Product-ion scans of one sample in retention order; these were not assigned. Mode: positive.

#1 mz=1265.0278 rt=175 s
1) Peak: 138.9979 / 50
2) Peak: 158.9684 / 85
3) Peak: 238.1100 / 107
4) Peak: 398.8972 / 65
5) Peak: 420.3326 / 75
6) Peak: 593.6224 / 70
7) Peak: 600.5721 / 52
8) Peak: 643.9291 / 99
9) Peak: 644.0114 / 999
10) Peak: 644.4120 / 52
11) Peak: 645.0064 / 308
12) Peak: 646.0078 / 99
13) Peak: 829.7805 / 57
14) Peak: 858.6615 / 45
15) Peak: 875.7088 / 65
16) Peak: 880.8168 / 92
17) Peak: 890.6169 / 72
18) Peak: 1012.6537 / 55
19) Peak: 1028.7830 / 47
20) Peak: 1126.0784 / 47
21) Peak: 1134.7034 / 45
22) Peak: 1141.6667 / 55
23) Peak: 1212.5480 / 82
24) Peak: 1261.9884 / 47

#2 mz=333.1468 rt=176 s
1) Peak: 83.0198 / 38
2) Peak: 118.9997 / 44
3) Peak: 120.1039 / 30
4) Peak: 150.0914 / 242
5) Peak: 152.0862 / 101
6) Peak: 180.0434 / 34
7) Peak: 182.0620 / 285
8) Peak: 183.0730 / 29
9) Peak: 185.0016 / 44
10) Peak: 198.8665 / 73
11) Peak: 198.9282 / 49
12) Peak: 237.9173 / 45
13) Peak: 244.1559 / 44
14) Peak: 248.1887 / 29
15) Peak: 272.8991 / 34
16) Peak: 280.8766 / 45
17) Peak: 283.0968 / 33
18) Peak: 285.1456 / 31
19) Peak: 292.8389 / 74
20) Peak: 292.9548 / 37
21) Peak: 300.1692 / 48
22) Peak: 331.1283 / 527
23) Peak: 331.2089 / 81
24) Peak: 333.1449 / 999

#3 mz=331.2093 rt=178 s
1) Peak: 120.0814 / 120
2) Peak: 173.0829 / 77
3) Peak: 210.9036 / 87
4) Peak: 262.9406 / 136
5) Peak: 269.0345 / 82
6) Peak: 271.1436 / 85
7) Peak: 273.0882 / 179
8) Peak: 283.1353 / 74
9) Peak: 285.0100 / 118
10) Peak: 290.0230 / 79
11) Peak: 298.1567 / 85
12) Peak: 298.6726 / 49
13) Peak: 300.1682 / 61
14) Peak: 309.2200 / 85
15) Peak: 329.1191 / 149
16) Peak: 331.2092 / 999

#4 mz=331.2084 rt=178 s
1) Peak: 150.0868 / 45
2) Peak: 152.0912 / 76
3) Peak: 154.0907 / 58
4) Peak: 170.0747 / 84
5) Peak: 182.0619 / 187
6) Peak: 230.1333 / 92
7) Peak: 244.9130 / 61
8) Peak: 255.1396 / 79
9) Peak: 258.0654 / 105
10) Peak: 258.1252 / 63
11) Peak: 265.0755 / 95
12) Peak: 270.9241 / 87
13) Peak: 272.1540 / 66
14) Peak: 272.8266 / 69
15) Peak: 273.1619 / 87
16) Peak: 288.9497 / 47
17) Peak: 297.1439 / 50
18) Peak: 298.1533 / 140
19) Peak: 299.1696 / 92
20) Peak: 300.1636 / 134
21) Peak: 308.2319 / 90
22) Peak: 310.2101 / 82
23) Peak: 316.1137 / 184
24) Peak: 329.1915 / 92
25) Peak: 331.2108 / 999

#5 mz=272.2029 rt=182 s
1) Peak: 81.0676 / 79
2) Peak: 83.0204 / 95
3) Peak: 118.9665 / 82
4) Peak: 141.0703 / 102
5) Peak: 147.0810 / 279
6) Peak: 171.0811 / 238
7) Peak: 173.0986 / 82
8) Peak: 177.1261 / 89
9) Peak: 185.1013 / 59
10) Peak: 198.1048 / 184
11) Peak: 199.1139 / 91
12) Peak: 212.1641 / 64
13) Peak: 213.1299 / 736
14) Peak: 215.1429 / 604
15) Peak: 251.9688 / 64
16) Peak: 272.2030 / 999

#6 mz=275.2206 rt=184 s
1) Peak: 147.0809 / 19
2) Peak: 159.0870 / 6
3) Peak: 171.0821 / 12
4) Peak: 173.0976 / 14
5) Peak: 198.1020 / 6
6) Peak: 213.1284 / 76
7) Peak: 214.1324 / 12
8) Peak: 215.1443 / 108
9) Peak: 216.1461 / 16
10) Peak: 241.1597 / 6
11) Peak: 275.2203 / 999

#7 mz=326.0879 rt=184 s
1) Peak: 80.9489 / 102
2) Peak: 140.9043 / 27
3) Peak: 167.1576 / 22
4) Peak: 170.0807 / 32
5) Peak: 183.0541 / 16
6) Peak: 188.0355 / 32
7) Peak: 204.8866 / 40
8) Peak: 205.0256 / 38
9) Peak: 206.0676 / 19
10) Peak: 209.0694 / 45
11) Peak: 211.0787 / 26
12) Peak: 227.1050 / 22
13) Peak: 231.1462 / 24
14) Peak: 242.0191 / 21
15) Peak: 249.0774 / 17
16) Peak: 250.0831 / 27
17) Peak: 254.1205 / 31
18) Peak: 273.1340 / 31
19) Peak: 280.1138 / 26
20) Peak: 290.1156 / 53
21) Peak: 291.1190 / 108
22) Peak: 314.0832 / 20
23) Peak: 326.0882 / 999

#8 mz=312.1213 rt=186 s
1) Peak: 82.9177 / 67
2) Peak: 144.9940 / 49
3) Peak: 172.0942 / 47
4) Peak: 178.0413 / 76
5) Peak: 193.0851 / 60
6) Peak: 195.0947 / 44
7) Peak: 198.8669 / 39
8) Peak: 225.1203 / 69
9) Peak: 228.0558 / 55
10) Peak: 230.0646 / 98
11) Peak: 230.8886 / 53
12) Peak: 235.0807 / 33
13) Peak: 235.1176 / 67
14) Peak: 241.0999 / 44
15) Peak: 250.8063 / 56
16) Peak: 252.7984 / 46
17) Peak: 253.1530 / 91
18) Peak: 266.9296 / 49
19) Peak: 271.0916 / 104
20) Peak: 276.1411 / 100
21) Peak: 312.1198 / 999

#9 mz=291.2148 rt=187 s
1) Peak: 122.0175 / 78
2) Peak: 139.0054 / 97
3) Peak: 145.0992 / 92
4) Peak: 150.0199 / 111
5) Peak: 151.0343 / 94
6) Peak: 187.9860 / 105
7) Peak: 193.1577 / 61
8) Peak: 206.0915 / 80
9) Peak: 213.1265 / 200
10) Peak: 214.1391 / 58
11) Peak: 215.1511 / 64
12) Peak: 216.1445 / 105
13) Peak: 283.0862 / 58
14) Peak: 291.2148 / 999

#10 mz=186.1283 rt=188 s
1) Peak: 93.0379 / 75
2) Peak: 103.0561 / 39
3) Peak: 127.0889 / 112
4) Peak: 128.0867 / 48
5) Peak: 143.9584 / 44
6) Peak: 144.9802 / 89
7) Peak: 145.1066 / 114
8) Peak: 163.0054 / 164
9) Peak: 163.1160 / 999
10) Peak: 181.1255 / 168
11) Peak: 186.1268 / 116

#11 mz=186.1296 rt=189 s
1) Peak: 75.0245 / 68
2) Peak: 99.0634 / 106
3) Peak: 101.0633 / 76
4) Peak: 103.0555 / 60
5) Peak: 115.9651 / 64
6) Peak: 118.9985 / 56
7) Peak: 122.0468 / 70
8) Peak: 127.1007 / 70
9) Peak: 128.0966 / 108
10) Peak: 144.9961 / 44
11) Peak: 145.0729 / 60
12) Peak: 145.1053 / 136
13) Peak: 146.1144 / 62
14) Peak: 147.0864 / 100
15) Peak: 163.0050 / 50
16) Peak: 163.1161 / 999
17) Peak: 165.1131 / 100
18) Peak: 181.1191 / 66
19) Peak: 182.1255 / 82
20) Peak: 186.1266 / 74

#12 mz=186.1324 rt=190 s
1) Peak: 81.0698 / 75
2) Peak: 84.9603 / 155
3) Peak: 89.0426 / 75
4) Peak: 117.9593 / 55
5) Peak: 126.0829 / 104
6) Peak: 127.0949 / 354
7) Peak: 143.0887 / 95
8) Peak: 145.1023 / 325
9) Peak: 161.9664 / 92
10) Peak: 163.1166 / 999
11) Peak: 164.1040 / 46
12) Peak: 181.1245 / 449
13) Peak: 186.1338 / 115

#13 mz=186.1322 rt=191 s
1) Peak: 84.9560 / 86
2) Peak: 93.0410 / 74
3) Peak: 94.0407 / 95
4) Peak: 105.9297 / 88
5) Peak: 117.0714 / 79
6) Peak: 127.0945 / 374
7) Peak: 129.0743 / 114
8) Peak: 139.0821 / 60
9) Peak: 145.1044 / 262
10) Peak: 146.1095 / 95
11) Peak: 163.0055 / 112
12) Peak: 163.1160 / 999
13) Peak: 163.9397 / 45
14) Peak: 164.1132 / 150
15) Peak: 168.1246 / 67
16) Peak: 171.8737 / 57
17) Peak: 180.0616 / 91
18) Peak: 181.0121 / 72
19) Peak: 181.1259 / 184
20) Peak: 186.1322 / 300

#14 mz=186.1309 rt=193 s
1) Peak: 75.0251 / 138
2) Peak: 79.0200 / 98
3) Peak: 83.0844 / 89
4) Peak: 117.9802 / 89
5) Peak: 127.0931 / 122
6) Peak: 144.9934 / 176
7) Peak: 145.1037 / 281
8) Peak: 147.1032 / 63
9) Peak: 162.1043 / 49
10) Peak: 163.0011 / 49
11) Peak: 163.1160 / 999
12) Peak: 164.0067 / 54
13) Peak: 164.1134 / 45
14) Peak: 181.1272 / 380
15) Peak: 182.1290 / 82

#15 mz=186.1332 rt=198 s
1) Peak: 76.0233 / 50
2) Peak: 77.0052 / 69
3) Peak: 85.9601 / 42
4) Peak: 89.0450 / 63
5) Peak: 98.9868 / 67
6) Peak: 99.0603 / 109
7) Peak: 127.0611 / 73
8) Peak: 127.0943 / 159
9) Peak: 143.9615 / 69
10) Peak: 145.0860 / 59
11) Peak: 145.1040 / 199
12) Peak: 146.0998 / 61
13) Peak: 162.9980 / 32
14) Peak: 163.1167 / 999
15) Peak: 164.1181 / 61
16) Peak: 169.1259 / 44
17) Peak: 181.1291 / 111
18) Peak: 182.1258 / 109

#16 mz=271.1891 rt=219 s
1) Peak: 80.9475 / 108
2) Peak: 165.1209 / 67
3) Peak: 167.1280 / 48
4) Peak: 196.1445 / 39
5) Peak: 206.9039 / 84
6) Peak: 211.1621 / 78
7) Peak: 239.0889 / 69
8) Peak: 267.9389 / 65
9) Peak: 271.1888 / 999

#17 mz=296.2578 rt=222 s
1) Peak: 213.1121 / 144
2) Peak: 242.9281 / 66
3) Peak: 296.2601 / 999

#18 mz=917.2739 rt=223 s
1) Peak: 83.0228 / 49
2) Peak: 236.1932 / 84
3) Peak: 295.1807 / 80
4) Peak: 296.2542 / 999
5) Peak: 297.2603 / 172
6) Peak: 299.2647 / 39
7) Peak: 356.8745 / 41
8) Peak: 500.8184 / 60
9) Peak: 529.8087 / 62
10) Peak: 633.9211 / 49
11) Peak: 644.0265 / 47
12) Peak: 645.0111 / 43
13) Peak: 672.8187 / 47
14) Peak: 695.3640 / 51
15) Peak: 696.0002 / 53
16) Peak: 698.7158 / 62
17) Peak: 736.9186 / 37
18) Peak: 743.6922 / 45
19) Peak: 755.0493 / 66
20) Peak: 762.6808 / 37
21) Peak: 801.3204 / 55
22) Peak: 804.7466 / 60
23) Peak: 805.6097 / 64
24) Peak: 810.9774 / 53
25) Peak: 811.0211 / 55
26) Peak: 813.8150 / 41
27) Peak: 828.6418 / 51
28) Peak: 854.9939 / 37

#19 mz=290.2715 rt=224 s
1) Peak: 145.0273 / 167
2) Peak: 165.1659 / 81
3) Peak: 229.0816 / 98
4) Peak: 242.2459 / 403
5) Peak: 254.8665 / 89
6) Peak: 272.2584 / 104
7) Peak: 290.2729 / 999

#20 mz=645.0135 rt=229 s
1) Peak: 102.0687 / 344
2) Peak: 124.0797 / 191
3) Peak: 136.0449 / 105
4) Peak: 143.0571 / 115
5) Peak: 191.0530 / 177
6) Peak: 245.0748 / 153
7) Peak: 248.9147 / 172
8) Peak: 300.8489 / 119
9) Peak: 324.8854 / 148
10) Peak: 356.8487 / 153
11) Peak: 363.9241 / 158
12) Peak: 396.9842 / 91
13) Peak: 430.7557 / 105
14) Peak: 438.8303 / 100
15) Peak: 472.8080 / 139
16) Peak: 475.8742 / 143
17) Peak: 487.1547 / 124
18) Peak: 501.8756 / 91
19) Peak: 504.0379 / 172
20) Peak: 526.9390 / 96
21) Peak: 528.6319 / 143
22) Peak: 535.0007 / 163
23) Peak: 542.7923 / 96
24) Peak: 567.1052 / 129
25) Peak: 606.9614 / 210
26) Peak: 642.3230 / 330
27) Peak: 645.0152 / 999

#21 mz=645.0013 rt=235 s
1) Peak: 82.9430 / 292
2) Peak: 155.0123 / 430
3) Peak: 220.9066 / 446
4) Peak: 226.9444 / 523
5) Peak: 262.9257 / 415
6) Peak: 288.7775 / 430
7) Peak: 295.9763 / 492
8) Peak: 310.8526 / 415
9) Peak: 326.8502 / 569
10) Peak: 330.8658 / 461
11) Peak: 387.9627 / 323
12) Peak: 387.9971 / 323
13) Peak: 390.8180 / 323
14) Peak: 405.0364 / 400
15) Peak: 431.7546 / 600
16) Peak: 443.1769 / 430
17) Peak: 474.9223 / 307
18) Peak: 490.8625 / 384
19) Peak: 501.0715 / 338
20) Peak: 540.8059 / 999
21) Peak: 541.6373 / 369
22) Peak: 542.4581 / 261
23) Peak: 572.0330 / 261
24) Peak: 591.0548 / 277
25) Peak: 599.9749 / 430
26) Peak: 600.9972 / 538
27) Peak: 640.5824 / 415

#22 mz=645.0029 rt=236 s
1) Peak: 80.9464 / 375
2) Peak: 83.0198 / 479
3) Peak: 99.9837 / 791
4) Peak: 184.9060 / 541
5) Peak: 230.0372 / 624
6) Peak: 284.1146 / 874
7) Peak: 292.8076 / 583
8) Peak: 326.8221 / 686
9) Peak: 347.2780 / 520
10) Peak: 374.8178 / 645
11) Peak: 380.8297 / 999
12) Peak: 409.8665 / 541
13) Peak: 482.7294 / 520
14) Peak: 510.7380 / 437
15) Peak: 511.6980 / 520
16) Peak: 522.8325 / 500
17) Peak: 524.9894 / 562
18) Peak: 525.9922 / 395
19) Peak: 540.8447 / 500
20) Peak: 562.8060 / 562
21) Peak: 603.0103 / 583
22) Peak: 641.3274 / 853
23) Peak: 642.9779 / 666

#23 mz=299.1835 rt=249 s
1) Peak: 129.9656 / 47
2) Peak: 188.0096 / 82
3) Peak: 253.1761 / 70
4) Peak: 279.2332 / 85
5) Peak: 282.2796 / 161
6) Peak: 297.2393 / 187
7) Peak: 299.1850 / 999

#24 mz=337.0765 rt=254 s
1) Peak: 83.0210 / 115
2) Peak: 218.9977 / 75
3) Peak: 277.1916 / 115
4) Peak: 335.2274 / 150
5) Peak: 335.3103 / 131
6) Peak: 337.0757 / 999

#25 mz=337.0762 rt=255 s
1) Peak: 80.9472 / 51
2) Peak: 143.0176 / 55
3) Peak: 173.9150 / 76
4) Peak: 176.0819 / 56
5) Peak: 202.8719 / 43
6) Peak: 214.9124 / 39
7) Peak: 218.9439 / 51
8) Peak: 269.8683 / 56
9) Peak: 277.9122 / 51
10) Peak: 332.2323 / 49
11) Peak: 335.1836 / 55
12) Peak: 337.0773 / 999

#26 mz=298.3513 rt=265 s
1) Peak: 90.9669 / 71
2) Peak: 186.2182 / 170
3) Peak: 190.8446 / 46
4) Peak: 257.8687 / 81
5) Peak: 264.1177 / 99
6) Peak: 279.2314 / 53
7) Peak: 281.2506 / 79
8) Peak: 298.3512 / 999

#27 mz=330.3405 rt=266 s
1) Peak: 135.0048 / 78
2) Peak: 147.0889 / 89
3) Peak: 177.9751 / 100
4) Peak: 210.9043 / 65
5) Peak: 212.9832 / 129
6) Peak: 248.8496 / 86
7) Peak: 254.9468 / 127
8) Peak: 256.2137 / 62
9) Peak: 263.2415 / 48
10) Peak: 276.0842 / 100
11) Peak: 286.8798 / 97
12) Peak: 289.1604 / 97
13) Peak: 291.0397 / 105
14) Peak: 291.9340 / 73
15) Peak: 313.3302 / 59
16) Peak: 330.3356 / 999

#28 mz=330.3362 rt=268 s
1) Peak: 163.0024 / 52
2) Peak: 289.1808 / 78
3) Peak: 291.1866 / 59
4) Peak: 295.2305 / 57
5) Peak: 311.2152 / 78
6) Peak: 321.1692 / 54
7) Peak: 330.3395 / 999

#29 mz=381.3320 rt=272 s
1) Peak: 80.9482 / 85
2) Peak: 136.9620 / 119
3) Peak: 176.9112 / 78
4) Peak: 177.1118 / 102
5) Peak: 202.9877 / 78
6) Peak: 232.9653 / 76
7) Peak: 252.1412 / 85
8) Peak: 365.2887 / 50
9) Peak: 381.3274 / 999

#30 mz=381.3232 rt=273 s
1) Peak: 127.0307 / 768
2) Peak: 164.0711 / 794
3) Peak: 210.8557 / 897
4) Peak: 238.0612 / 461
5) Peak: 245.1306 / 922
6) Peak: 266.9552 / 717
7) Peak: 271.1459 / 922
8) Peak: 272.9073 / 768
9) Peak: 300.8400 / 487
10) Peak: 317.2703 / 461
11) Peak: 321.2318 / 820
12) Peak: 323.2507 / 615
13) Peak: 356.9507 / 589
14) Peak: 363.3360 / 794
15) Peak: 365.2996 / 999

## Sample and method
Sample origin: Homo sapiens
MS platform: maXis
Run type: standard
Data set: DrugMetabolism
Tags: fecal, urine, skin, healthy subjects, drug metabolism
